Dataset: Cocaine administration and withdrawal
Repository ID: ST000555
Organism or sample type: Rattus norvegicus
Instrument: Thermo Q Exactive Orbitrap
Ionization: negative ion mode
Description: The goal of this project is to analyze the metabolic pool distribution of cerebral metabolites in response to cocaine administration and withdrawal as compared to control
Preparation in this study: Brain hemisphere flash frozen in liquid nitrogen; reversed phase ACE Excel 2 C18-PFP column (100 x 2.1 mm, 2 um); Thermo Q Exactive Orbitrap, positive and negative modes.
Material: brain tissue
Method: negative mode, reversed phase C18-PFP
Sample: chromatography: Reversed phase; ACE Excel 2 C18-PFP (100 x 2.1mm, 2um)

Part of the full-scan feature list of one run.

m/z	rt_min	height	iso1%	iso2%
338.3	3.00	8.9e3	-	-
242.2	3.00	8.6e3	-	-
934.9	3.00	7.1e3	-	-
528.2	3.01	3.6e4	26	-
770.4	3.01	3.3e4	41	-
377.2	3.01	2.0e4	25	-
903.7	3.01	1.5e4	71	-
397.2	3.01	1.3e4	-	-
795.1	3.01	8.1e3	63	-
471.2	3.02	1.9e4	-	-
253.2	3.02	1.4e4	-	-
870.7	3.02	1.2e4	24	-
372.2	3.02	1.1e4	-	-
850.1	3.02	8.7e3	60	-
747.0	3.02	7.9e3	-	-
465.1	3.03	2.5e4	35	13
921.2	3.03	1.5e4	41	-
713.4	3.03	1.0e4	57	-
972.3	3.03	6.7e3	71	-
373.1	3.05	2.2e4	-	-
241.1	3.05	1.1e4	-	-
309.1	3.05	6.2e3	-	-
314.2	3.05	5.7e3	-	-
283.1	3.06	2.4e4	25	20
639.1	3.06	9.4e3	55	-
348.9	3.06	1.4e4	-	-
880.4	3.06	1.4e4	37	-
553.1	3.06	1.0e4	-	-
575.1	3.06	8.6e3	34	-
737.3	3.06	7.3e3	-	-
305.2	3.06	6.2e3	-	-
472.3	3.06	6.1e3	-	-
287.2	3.06	6.0e3	-	-
281.2	3.06	5.5e3	-	-
224.1	3.07	8.2e3	-	-
442.3	3.07	7.8e3	-	-
982.3	3.07	7.1e3	-	-
603.3	3.07	5.5e3	-	-
944.9	3.07	5.3e3	-	-
981.7	3.08	1.2e4	62	-
